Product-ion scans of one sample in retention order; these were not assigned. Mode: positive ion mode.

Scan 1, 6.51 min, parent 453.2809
 mass/charge    abundance
=========================
    106.0777           81
    119.0884           97
    123.0944           84
    132.9135           87
    133.0671           75
    135.1186          108
    149.0940           79
    149.1261           75
    157.0964           78
    167.1135           96
    173.1293           76
    177.1673          116
    187.1528           75
    197.0960           81
    207.0482           79
    215.9192           79
    286.0467           76
    342.2366           75
    343.2480           83
    349.2238           80
    351.2496          326
    354.2023           78
    375.2509          117
    386.1557           80
    393.2513          117
    422.1312           86
    451.2469           87
    453.2803          999

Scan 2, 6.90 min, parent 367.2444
 mass/charge    abundance
=========================
     65.0976           58
    105.0700           63
    128.0615           91
    131.0136           53
    131.0856           52
    132.0144          133
    148.0595           63
    150.0835           54
    160.0400           87
    162.0428           56
    176.0016           53
    176.0367           54
    177.0529           93
    199.0694           53
    204.1749           70
    209.9557           55
    220.0897           63
    221.0787           65
    242.1555           65
    249.1087           60
    258.1622           54
    262.1854           59
    301.1233           54
    319.1742           53
    322.0215           54
    345.2254           53
    357.2240           94
    367.2437          999

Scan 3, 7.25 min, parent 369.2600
 mass/charge    abundance
=========================
     94.0748          104
     97.9957           94
    107.0853           97
    112.9559           89
    121.0651          117
    132.0114          131
    134.0042          102
    135.0833          106
    145.0267          238
    145.0611           96
    149.0691           90
    161.0554          176
    179.0294           87
    186.1008           87
    195.1235          135
    199.1226           92
    228.0456           89
    235.0780           90
    247.0904           97
    253.0791          127
    272.1076           89
    285.1122          151
    287.0931           87
    289.9326           87
    303.0302           89
    318.6664           89
    324.2003          110
    369.2595          999

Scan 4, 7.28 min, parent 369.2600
 mass/charge    abundance
=========================
     91.0571           96
     95.0509           95
    117.0367           92
    119.0887           93
    126.0896          110
    129.1028           92
    133.0167          107
    134.1055           93
    136.0507           95
    143.0024           99
    145.0285          193
    146.0352          131
    149.0606          116
    151.0445          107
    166.0730          111
    177.0556          208
    191.9242           92
    206.1854           93
    260.1044           93
    270.0818           99
    281.1294           92
    300.1169           96
    310.1872           98
    323.2425          107
    324.2475          111
    341.2482          105
    351.1425           96
    369.2587          999

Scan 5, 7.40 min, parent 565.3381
 mass/charge    abundance
=========================
     99.0453          156
    107.0771          170
    122.0945          154
    137.0356          163
    149.0795          270
    150.0920          392
    151.0909          163
    166.0816          401
    243.0317          152
    247.1788          165
    260.9997          154
    269.1386          154
    273.1578          684
    274.1634          392
    275.1718          231
    278.8511          206
    281.0928          193
    291.1678          999
    292.1786          344
    309.1964          179
    315.1740          188
    359.3122          165
    362.6848          156
    366.0390          159
    416.1776          163
    518.8094          156
    524.3796          170
    563.3259          168

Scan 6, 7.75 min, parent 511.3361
 mass/charge    abundance
=========================
    107.0894          113
    119.0877          119
    133.0647          117
    136.0738          140
    137.0589          130
    159.0832          113
    175.1542          148
    187.1427          169
    194.9541          126
    224.0231          115
    231.1750          128
    234.0398          126
    240.8394          128
    261.1344          137
    282.1768          117
    288.6951          130
    292.1435          117
    347.2410          112
    347.3225          124
    386.1321          166
    397.2374          196
    467.3552          270
    469.3478          113
    473.2877          112
    482.0589          113
    494.6923          113
    509.3113          155
    511.3406          999

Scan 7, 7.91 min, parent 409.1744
 mass/charge    abundance
=========================
    114.9144           58
    121.1050           82
    135.0441           56
    135.0926           54
    145.0993           62
    147.0840           63
    147.1173           68
    157.1115           64
    161.1416           65
    185.1252           72
    196.0939           54
    201.1640           54
    213.1587           60
    225.1464           75
    228.1929           62
    229.1542          114
    235.0721           54
    253.1867           56
    267.2149           54
    308.2616           55
    309.2533           80
    339.0341           57
    342.2348           73
    344.1517          105
    355.2627          209
    392.2460           59
    394.2326           61
    409.1739          999

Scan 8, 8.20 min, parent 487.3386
 mass/charge    abundance
=========================
     95.0876          303
    119.0843          455
    121.0759          161
    122.0687          170
    147.1122          223
    149.1360          179
    165.0881          208
    173.0925          230
    175.1481          378
    187.1466          431
    188.1426          252
    189.1598          212
    201.0963          164
    201.1644          347
    205.1582          175
    213.1585          225
    215.1425          214
    217.1519          356
    235.1714          274
    241.2055          276
    284.2003          168
    405.3073          511
    423.3215          161
    451.3029          195
    451.3303          203
    452.3012          192
    465.2096          219
    487.3401          999

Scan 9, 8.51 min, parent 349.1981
 mass/charge    abundance
=========================
    115.0891           94
    119.0115          106
    123.0466          469
    137.0634           94
    142.1645          102
    143.0048          103
    144.0740           96
    145.0707           96
    149.0988          102
    154.9388           93
    163.0768          132
    166.0192           93
    166.1242           91
    192.9610           91
    196.0074           99
    215.0554           91
    230.2089          109
    234.0855          106
    236.2131          108
    243.0935          102
    254.1568          100
    259.1307          111
    259.1819          106
    268.1383           97
    273.2170          176
    305.1551          120
    308.0963           93
    349.1989          999

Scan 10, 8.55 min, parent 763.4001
 mass/charge    abundance
=========================
    119.0863           60
    155.0708           38
    177.0615           45
    226.8107           39
    259.1710           40
    267.8716           38
    277.1821           38
    299.2582           50
    302.3075           50
    303.1335           63
    316.0462           38
    320.3187           38
    349.1971          864
    350.2012          206
    350.2484           39
    351.0818           41
    367.1464           38
    368.2556           45
    391.1891           39
    400.1748           37
    435.2730           63
    437.0657           39
    437.1917          999
    438.1945          327
    439.1966          114
    451.1274           43
    470.7185           41
    473.2146           38

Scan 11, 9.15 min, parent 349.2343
 mass/charge    abundance
=========================
     95.0818           91
     98.9759           99
    109.0648          109
    112.9770          104
    123.0789          125
    128.9875           99
    133.1037           90
    137.0657          124
    165.0912          102
    181.0430          102
    184.0968          129
    189.0900           91
    196.0546          101
    208.1077           90
    212.1126           99
    215.1486           91
    236.0969          107
    245.0622          106
    265.0387           93
    289.1309           93
    289.1545          116
    290.9521          109
    301.1748           90
    302.2313           93
    311.1794           93
    324.2258           90
    326.2261          124
    349.2337          999

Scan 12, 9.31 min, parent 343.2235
 mass/charge    abundance
=========================
     49.9807           85
     83.0385           84
     98.9782          104
    106.0922           82
    107.0895           75
    109.1018           76
    121.1024           84
    124.9918           80
    133.1085           76
    135.1241           84
    136.9356           75
    141.0671           91
    160.1055           82
    161.0627           72
    161.1333           79
    163.0768          236
    182.1040           84
    185.0828           74
    202.0139           75
    217.1125           76
    229.1097           72
    256.0938           95
    278.2840           90
    286.8274           79
    289.1482          101
    341.2736           95
    341.3005          128
    343.2213          999

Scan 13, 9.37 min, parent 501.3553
 mass/charge    abundance
=========================
    138.1032           94
    160.0771           91
    163.0919           94
    198.9262          100
    219.0468           88
    224.0974          112
    229.2026           88
    236.1445          104
    237.9656           87
    249.1398           91
    270.0903           90
    310.1685           88
    326.1076          112
    328.3153           96
    336.3197          104
    337.2728          171
    339.1471          103
    353.2001           88
    380.2758           88
    384.2984           90
    407.1970           92
    459.2470          175
    459.3324          114
    498.3766           99
    499.3289          124
    499.3667          115
    499.3771          294
    501.3558          999

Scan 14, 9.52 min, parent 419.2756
 mass/charge    abundance
=========================
     61.0910           59
     98.9741           69
    109.0981           62
    111.9610           65
    148.1223           66
    149.1062           93
    149.1361          105
    151.0713           95
    159.1159           74
    164.0786           59
    167.9817           58
    181.0779           66
    191.1067           61
    239.1827           60
    245.1869           58
    284.1571           92
    294.9328           64
    311.1891           62
    317.2369          102
    331.2129          112
    341.2409           67
    343.1548           70
    345.1995           69
    359.2562           82
    360.2630           60
    377.1992           61
    401.2526           68
    419.2751          999

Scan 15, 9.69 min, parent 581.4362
 mass/charge    abundance
=========================
    114.0911           68
    140.0771           76
    146.1236           77
    171.1394           70
    183.1541           94
    196.0881           70
    213.0836           81
    222.1260           67
    231.0610           67
    231.1418           76
    253.1342           68
    264.1819           73
    269.1384           71
    293.2036          245
    311.2178          195
    330.2379           72
    351.2156           69
    368.6674           83
    375.2112           73
    387.9584           68
    390.3582           84
    450.3379           81
    482.1768           72
    512.3143           81
    559.3422          100
    579.3083           78
    579.4183           90
    581.4351          999

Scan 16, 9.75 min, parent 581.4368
 mass/charge    abundance
=========================
    121.0651          117
    128.1065          124
    157.1164          129
    162.0883          182
    167.1019          120
    167.9251          120
    169.1405          115
    175.0965          127
    179.1785          113
    192.1115          113
    237.1511          117
    293.2070          559
    294.2170          132
    305.2476          118
    307.1701          148
    309.2415          117
    311.2177          198
    312.2115          159
    317.1179          131
    380.0244          113
    413.2873          120
    419.9696          125
    420.2711          127
    469.2233          117
    502.3485          141
    543.6993          120
    552.2190          117
    581.4410          999

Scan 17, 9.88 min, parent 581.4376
 mass/charge    abundance
=========================
    119.0831           68
    125.0850           82
    143.1189           69
    162.0909          106
    170.9249           76
    183.1165           95
    185.1217          114
    209.2449           75
    239.1336           72
    257.1596          129
    293.2077          195
    293.2425           82
    294.2074           91
    295.1855           71
    301.1391          320
    309.2033          284
    310.2025          157
    311.2179          113
    324.2623           71
    327.1847          122
    337.1945           92
    338.2101           82
    349.2851           76
    517.3299           68
    539.2081           82
    564.3550           93
    579.4193          463
    581.4332          999

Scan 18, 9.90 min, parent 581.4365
 mass/charge    abundance
=========================
    109.0670           59
    133.0832           77
    137.0968           59
    179.1466           57
    192.1750           51
    211.1210           52
    227.1371           52
    238.9984           63
    257.1827           51
    258.1701           53
    261.1603           70
    268.9137           62
    281.1829           53
    293.2062          117
    301.1399          141
    302.1417          178
    307.1691          118
    309.2009          414
    310.2050          127
    311.2121          139
    325.1414           57
    337.2074           88
    355.2134           55
    406.3340           53
    569.3243           54
    577.4587           51
    579.4214          624
    581.4366          999

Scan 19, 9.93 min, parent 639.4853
 mass/charge    abundance
=========================
    133.1062          123
    185.9871           97
    194.1531           98
    239.1297          462
    240.1364          173
    257.1407          470
    267.1808          106
    275.1506          999
    276.1543          226
    293.1612          271
    293.2083          148
    297.2284          108
    315.1860          151
    316.3398          101
    317.2185           99
    335.1875          123
    335.2567          123
    340.1991          120
    341.2053          157
    343.2215          139
    345.2355           99
    369.2216          112
    393.1718           98
    417.2542          161
    457.3187          132
    575.3199          102
    603.4360          114
    636.4468           99

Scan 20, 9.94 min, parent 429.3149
 mass/charge    abundance
=========================
    107.0885          113
    115.9587          113
    119.0856          159
    121.1033          189
    143.0858          173
    146.1118          116
    149.0953          289
    151.0740          181
    155.0910          105
    157.0966          145
    161.1279          176
    161.1345          148
    165.0910          204
    167.0684          116
    174.9730          114
    175.1072          108
    192.1894          107
    193.2015          113
    204.0873          104
    226.0451          124
    233.9581          118
    255.2102          131
    267.8165          111
    289.2145          128
    300.1447          105
    331.1711          105
    390.8302          113
    429.3165          999

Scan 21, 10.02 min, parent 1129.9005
 mass/charge    abundance
=========================
    123.1177           22
    135.1153           38
    149.1322           44
    163.1479           45
    169.1211           24
    177.1624           24
    191.1791           34
    195.1360           46
    205.1929           22
    209.1508           56
    237.1832           26
    245.2247           51
    249.1810           44
    263.2004           56
    277.2174           44
    323.2738           58
    341.2843          194
    342.2873           48
    359.2941          999
    360.2972          254
    361.3001           51
    699.5668           20
    735.5946           35

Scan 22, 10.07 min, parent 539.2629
 mass/charge    abundance
=========================
    127.9907           35
    128.9426           38
    130.0850           48
    131.9849           65
    159.9829           66
    188.0122           41
    239.1301           43
    254.0971           50
    255.1015           84
    259.1439           44
    271.1024           37
    273.1082          101
    275.1534           55
    291.1214           55
    301.1336           74
    314.1398           37
    316.1821           68
    337.1938           55
    341.2023           42
    355.2098           38
    451.2158           55
    465.2180           37
    466.2341           57
    480.2547           94
    481.2477           43
    497.3405           35
    537.3687           46
    539.2620          999

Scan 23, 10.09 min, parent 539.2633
 mass/charge    abundance
=========================
    113.0005           46
    121.1057           46
    157.9922           47
    170.0985           46
    184.0158           58
    201.0799           50
    235.0427           47
    239.1301           60
    254.0948           63
    255.1065           50
    256.1069           64
    265.1163           50
    271.0967           51
    275.0801           44
    275.1512           61
    291.1268          103
    301.1455           68
    316.1398           49
    316.1761           87
    317.1734           80
    335.1863           48
    339.1616           49
    341.2046           47
    345.1962           46
    466.2422           64
    480.2538           99
    481.3180           44
    539.2632          999

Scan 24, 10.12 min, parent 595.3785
 mass/charge    abundance
=========================
    106.9559           38
    137.9867           41
    149.0228           59
    149.1306           42
    185.1396           39
    202.0564           38
    240.1893           38
    293.2105           44
    297.2467           49
    299.1375           40
    301.1399          185
    301.2148           44
    302.1424           42
    311.1468           53
    317.2080           56
    318.2242           42
    319.1610           38
    319.2230          815
    320.2277          196
    327.2314           58
    347.2304           43
    351.2907           44
    353.1950           49
    371.1990           45
    512.2161           43
    579.4097           42
    593.4507           41
    595.3801          999

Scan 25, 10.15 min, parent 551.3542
 mass/charge    abundance
=========================
    156.0717           40
    166.0910           28
    191.0360           33
    191.0826           32
    199.0912           54
    213.1583           48
    245.0656           29
    257.1615           75
    287.1453           43
    337.2321           33
    351.1626           37
    360.7153           29
    408.0829           33
    431.2204           29
    451.2051           32
    452.2216           36
    465.2538           52
    473.3474           41
    481.2552           33
    487.2186           29
    505.5078           29
    507.2312           32
    508.2422           39
    509.2573           45
    510.2526           57
    524.2432           34
    525.3027           56
    551.3542          999

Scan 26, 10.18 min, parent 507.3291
 mass/charge    abundance
=========================
     89.0690           28
     97.1064           29
    111.0795           29
    132.1029           53
    140.0653           28
    147.1118           35
    149.1344           61
    154.9711           31
    155.0694           45
    185.1260           42
    231.1337           48
    248.2447           29
    253.1693           41
    297.0657           36
    319.1922           33
    336.2983           34
    339.2886           90
    366.3130           30
    371.1414           29
    381.1851           42
    392.2224           43
    407.3245           30
    408.3266           35
    411.2117           28
    417.2693           33
    421.2152          111
    451.2724           30
    507.3265          999

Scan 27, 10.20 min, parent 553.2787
 mass/charge    abundance
=========================
    133.0830           64
    135.1131           51
    146.0901           48
    177.1595           48
    198.9714           63
    217.0658           42
    285.1534           44
    287.1406           43
    295.1960           43
    296.3514           48
    309.1774           50
    324.2621           54
    327.2204           62
    341.2704           45
    342.7445           45
    351.1601           53
    409.2403           63
    413.2188           43
    453.2717           63
    473.3316           52
    481.2567           67
    494.2556           51
    509.2571           99
    510.1172           50
    525.2827          141
    535.2718           46
    551.3545          683
    553.2782          999

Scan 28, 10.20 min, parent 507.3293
 mass/charge    abundance
=========================
     96.0828           44
    124.0424           49
    131.0753           49
    132.1002           50
    140.0686           45
    141.1639           44
    145.0852           52
    147.0527           42
    155.0113           62
    161.1300           48
    161.9190           55
    176.9941           60
    177.1542           42
    181.1679           42
    186.1660           47
    188.0176           45
    239.1368           42
    248.2360           68
    256.2210           42
    262.8141           47
    313.2714           66
    315.1459           47
    321.7685           42
    339.2815          117
    376.2713           47
    421.2241           52
    425.2043           45
    507.3270          999

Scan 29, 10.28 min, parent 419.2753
 mass/charge    abundance
=========================
     95.0849          114
    109.0982           75
    110.1012           86
    111.0397           81
    121.0998          222
    133.1008          117
    135.1195          161
    140.0708           76
    149.1288          158
    161.1334          108
    165.0475          104
    175.1528          114
    175.9973           96
    176.1540          104
    187.1460           97
    216.1829          117
    235.0630           76
    263.1746           76
    295.1516          110
    321.1519           79
    321.2043           92
    339.2175          166
    340.2761           89
    357.2265           98
    357.2686           93
    358.2793          129
    417.2602           89
    419.2744          999

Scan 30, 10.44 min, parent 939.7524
 mass/charge    abundance
=========================
    339.2207          244
    340.2244           49
    357.2314          388
    358.2337           86
    375.2413          176
    376.2452           41
    639.4872          999
    640.4914          412
    641.4924          107

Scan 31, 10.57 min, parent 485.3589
 mass/charge    abundance
=========================
     95.0317           26
     98.9861           28
    140.0680           36
    156.0123           28
    159.1212           32
    161.0890           25
    161.1410           26
    165.0324           28
    165.0899           29
    166.0963           26
    173.0188           33
    183.1212           25
    186.0658           45
    188.0314           28
    206.1257           26
    208.0976           56
    231.1452           27
    245.0970           28
    247.2427           26
    313.2694           93
    314.2776           27
    321.2738          281
    322.2789           78
    324.2424           26
    339.2335           43
    451.3391           27
    483.3650           35
    485.3568          999

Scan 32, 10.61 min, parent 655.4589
 mass/charge    abundance
=========================
    185.0099          135
    189.0073           94
    199.0234          113
    215.0554          104
    252.0817          118
    271.0832          156
    299.1146          148
    321.2400          111
    323.2526           87
    327.2284          101
    335.1676          105
    336.1758          562
    337.1797          999
    338.1856          159
    339.1830          211
    340.1840           90
    351.2493          238
    352.2513          181
    353.1833           74
    354.1878          208
    355.1921          824
    356.1936          196
    357.1937          128
    359.2536          407
    371.1902          107
    373.1887          122
    375.1922          115
    655.4511           98

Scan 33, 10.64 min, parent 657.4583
 mass/charge    abundance
=========================
    170.9956           80
    215.0577          156
    217.0531           95
    271.0851          228
    273.0814           77
    289.0933           89
    299.1138          185
    301.1115           80
    321.2397          999
    322.2410           99
    336.1764          135
    337.1792          415
    339.1836          127
    341.1797           82
    354.1831           92
    355.1895          636
    356.1936          140
    357.1778          122
    359.1893           93
    359.2550          391
    360.2574          127
    363.2862           85
    371.1871          104
    372.1890           95
    373.1872          372
    374.1902          129
    375.1846          112
    655.4400          106

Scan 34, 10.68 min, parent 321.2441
 mass/charge    abundance
=========================
     91.0563           36
     93.0719           47
     97.1007           32
    106.0064           32
    107.0843           43
    107.1041           31
    113.0606           50
    133.1027           66
    135.1185           96
    139.0748           38
    153.0940           50
    173.1289           57
    174.1393           36
    177.1637           67
    178.1242           37
    179.0739           32
    185.1467           37
    199.0531           33
    199.0979           44
    199.1435           43
    201.1664           50
    202.1649           35
    222.9362           35
    231.0971           32
    247.2406           72
    293.1747           33
    305.2465           32
    321.2399          999

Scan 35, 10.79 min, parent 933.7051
 mass/charge    abundance
=========================
    337.2041           97
    343.2191           25
    355.2148          229
    356.2169           43
    373.2253           87
    635.4551          999
    636.4581          402
    637.4611           93

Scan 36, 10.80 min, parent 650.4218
 mass/charge    abundance
=========================
    185.0113           46
    189.0070           50
    215.0584          107
    254.0615           55
    271.0824          116
    282.0909           49
    289.0941           45
    299.1120           68
    321.2390          158
    332.1420           69
    334.1569           91
    335.1638           58
    350.1509          152
    351.1599           85
    352.1711          224
    353.1772          295
    354.1812          108
    355.1786          146
    369.1887          101
    370.1905          195
    371.1876          999
    372.1912          251
    373.1880          325
    374.1862           45
    388.1916           59
    391.1981           75
    647.4313           55
    650.4224           93

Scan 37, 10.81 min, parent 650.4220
 mass/charge    abundance
=========================
    173.0099           51
    185.0108           57
    212.0511           53
    215.0570          109
    271.0847          151
    282.0897           53
    284.0896           59
    289.0942           85
    299.1135           85
    306.1628           47
    321.2386          174
    332.1423           51
    334.1581           79
    350.1542          118
    351.1610           74
    352.1689          237
    353.1747          353
    354.1819          116
    355.1777          196
    369.1846           47
    370.1900          194
    371.1872          999
    372.1909          256
    373.1870          307
    389.1980           62
    391.1998           74
    647.4202           56
    650.4260           63

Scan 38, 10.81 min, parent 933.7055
 mass/charge    abundance
=========================
    337.2049           95
    355.2149          215
    356.2223           47
    373.2249          109
    374.2283           31
    635.4550          999
    636.4583          412
    637.4609           79
    638.4670           23

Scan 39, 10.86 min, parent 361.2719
 mass/charge    abundance
=========================
     61.8845           97
     93.0721          106
     98.9787          142
    109.1011          110
    123.1168          127
    124.1245           94
    128.0595           95
    141.1272          305
    147.1154          127
    149.1280           94
    163.0729          127
    179.1736          100
    181.1544          139
    189.1189          189
    189.1616          153
    209.1362           99
    253.2513          131
    254.2546          154
    264.2431           96
    271.1288           96
    289.2264          106
    299.2566          124
    300.2601          126
    321.2383          171
    322.2417          108
    337.2062          189
    355.2175          242
    361.2706          999

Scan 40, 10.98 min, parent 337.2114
 mass/charge    abundance
=========================
     95.0852          521
     97.0654          368
     97.0987          411
    105.0714          428
    113.0546          483
    121.1003          477
    124.1190          357
    131.0811          384
    133.1052          362
    135.1175          845
    141.0176          368
    147.0367          538
    149.1295          417
    161.1344          647
    175.1486          384
    187.0636          379
    189.1262          362
    194.1255          401
    195.0750          472
    199.1465          368
    203.0300          999
    215.0983          368
    219.0414          406
    234.1863          390
    244.1333          406
    245.2309          384
    295.2064          614
    311.1327          417

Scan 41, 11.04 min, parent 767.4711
 mass/charge    abundance
=========================
    141.0036           78
    182.1150           78
    187.0358           91
    207.0830           79
    306.1776           87
    312.3613           84
    321.2362          206
    341.1571           90
    361.2732           81
    367.2386           82
    392.2781          106
    395.2087          146
    415.2488           81
    425.2152          110
    426.2220           79
    449.1041          105
    466.2915           83
    467.3438          164
    468.3174           84
    469.3703           82
    470.3210          110
    471.3437          586
    472.3484          155
    498.8494           82
    603.4188          581
    604.4326          129
    765.4758           84
    767.4689          999

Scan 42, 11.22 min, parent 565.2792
 mass/charge    abundance
=========================
    131.0749           34
    137.1335           42
    161.0250           33
    165.0963           61
    210.0310           32
    212.8578           32
    222.2206           37
    234.0982           34
    279.8982           31
    311.1855           33
    339.2933           46
    341.1742           33
    344.3070           31
    389.3561           31
    392.6521           35
    411.3580           37
    447.2410           44
    479.2536           33
    487.3598           39
    492.2366           35
    499.4132           31
    506.1657           32
    506.2665           58
    507.2675           49
    517.4006           45
    548.2520           31
    551.2649           31
    565.2811          999

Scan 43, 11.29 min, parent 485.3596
 mass/charge    abundance
=========================
     91.0593           38
    121.0668           36
    124.1202           36
    135.1168           39
    150.1205           38
    155.0125          101
    162.0927           67
    167.0355           38
    175.1049           57
    179.1285           40
    208.1017           40
    216.0572           38
    238.0660           42
    248.1879           45
    256.0689           43
    261.9454           38
    264.2668           36
    279.1242           39
    318.9302           41
    321.2785           98
    385.1811           43
    398.3288           38
    421.2223           46
    464.3074           43
    480.6521           38
    483.3500           69
    483.3984           40
    485.3588          999

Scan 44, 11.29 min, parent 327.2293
 mass/charge    abundance
=========================
    105.0712           93
    133.0377           98
    141.0887           89
    147.0868           84
    149.1382           98
    166.0915           90
    168.1498           84
    168.1756           87
    174.9942          178
    176.9880          136
    194.0123           93
    198.9018           95
    205.0003          110
    211.9340           87
    215.2078           92
    227.0658          108
    241.1118           84
    242.0912           84
    251.1340           95
    257.1738          125
    265.2436           93
    273.1325           98
    280.1779           89
    285.1607          130
    285.7048          104
    303.1812          145
    325.2141          215
    327.2296          999

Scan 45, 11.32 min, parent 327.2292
 mass/charge    abundance
=========================
    109.1032           87
    113.1000           76
    128.9631           94
    133.0995           78
    147.0289           78
    148.0840           89
    155.1447           89
    156.0951           76
    159.0812           94
    160.9736           90
    163.1458           81
    169.1228           75
    171.9183           75
    195.1460           94
    203.8775           81
    204.0677           82
    225.0991           79
    226.2248           78
    264.2796           78
    264.8778           86
    266.1215           82
    269.2109          101
    271.2074           82
    285.1750          127
    293.2734           76
    303.1931           75
    325.2099          235
    327.2304          999

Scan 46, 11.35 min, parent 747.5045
 mass/charge    abundance
=========================
     95.0873           76
    126.0163           63
    133.1035           76
    135.1180          114
    145.0982           78
    147.0445          516
    147.1198           96
    177.1651           71
    179.1466           65
    181.1219           66
    211.1673           68
    215.1796          119
    233.1861           63
    243.2094           76
    251.1998          273
    261.2203          136
    279.2328          999
    280.2336          265
    295.2218          109
    297.2435          589
    298.2453          100
    315.2533           99
    375.2507          205
    376.2588           64
    393.2601          184
    403.2773          209
    404.2850           91
    461.2768           96

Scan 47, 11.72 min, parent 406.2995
 mass/charge    abundance
=========================
    111.0418          183
    125.9157          239
    127.0367          211
    140.9892          183
    147.0624          214
    153.0225          183
    161.1358          223
    171.1214          202
    172.0692          230
    173.0092          273
    175.0808          192
    184.9908          208
    191.7784          186
    197.0044          180
    206.1969          211
    211.1327          180
    218.1214          214
    233.1397          199
    252.1221          251
    253.1978          214
    255.2166          202
    257.9836          199
    283.1567          208
    299.1818          258
    317.1986          465
    336.2109          199
    347.2896          189
    406.2984          999

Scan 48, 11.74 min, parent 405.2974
 mass/charge    abundance
=========================
    109.1003           81
    119.0984          111
    127.0715           92
    129.0758          114
    132.9847          114
    133.0971           80
    163.8063           84
    167.0506           81
    185.0450          100
    187.0088           84
    212.0551           97
    215.1139           82
    216.1035          100
    219.0235          117
    221.1264           81
    252.1261          168
    253.0871           87
    255.8171          114
    267.0539          102
    278.8414          103
    283.1241          144
    300.0587          122
    326.7978          102
    327.2147          164
    359.1882           97
    364.7360           92
    367.2191           97
    405.2952          999

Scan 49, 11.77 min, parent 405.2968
 mass/charge    abundance
=========================
    104.0709           67
    108.9799           86
    112.9666           72
    113.0060           84
    135.9998           66
    137.9656           72
    151.0690           73
    169.0249          116
    170.0362           69
    183.1139           67
    193.0605           84
    215.1880           76
    218.0802           78
    223.0485           76
    226.0181           70
    226.2034           77
    252.1227           68
    255.1117           80
    265.1458           69
    270.2714           72
    300.1894           73
    308.0546           67
    327.2325           72
    341.1859          104
    343.1876           74
    343.7424           73
    367.1922           73
    405.2979          999

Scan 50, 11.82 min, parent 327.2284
 mass/charge    abundance
=========================
    107.0895          102
    115.9651          113
    121.0980          113
    132.0922          134
    136.8309          113
    147.0864          104
    148.0934          130
    152.1164          109
    153.1355          123
    169.0217          123
    182.0449          120
    187.1463          106
    189.1585          196
    197.1111          113
    213.0896          114
    217.0101          123
    227.1851          116
    228.9029          106
    229.1547          113
    229.8986          114
    239.2628          113
    262.0927          108
    263.8430          106
    265.1167          123
    299.1897          125
    318.2063          113
    325.2138          130
    327.2269          999

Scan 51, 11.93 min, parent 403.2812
 mass/charge    abundance
=========================
     93.0730           43
    101.0733           40
    107.0832           35
    121.1263           47
    131.0921           50
    132.1035           39
    135.1197           39
    141.0027           43
    141.0693           34
    155.1046           46
    170.0568           36
    175.1479           58
    181.0324           40
    186.9749           37
    188.0134           35
    196.0547           35
    205.1191           40
    225.1909           42
    236.2406           39
    256.7618           35
    269.0373           34
    310.2072           38
    333.0869           41
    337.2074           36
    347.1783           34
    362.1812           36
    401.2621           43
    403.2815          999

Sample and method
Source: Homo sapiens
Acquired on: maXis
Study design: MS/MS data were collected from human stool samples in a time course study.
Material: stool
Method: maXis instrument, MS/MS
Study: Human Stool Study from Human Stool
MassIVE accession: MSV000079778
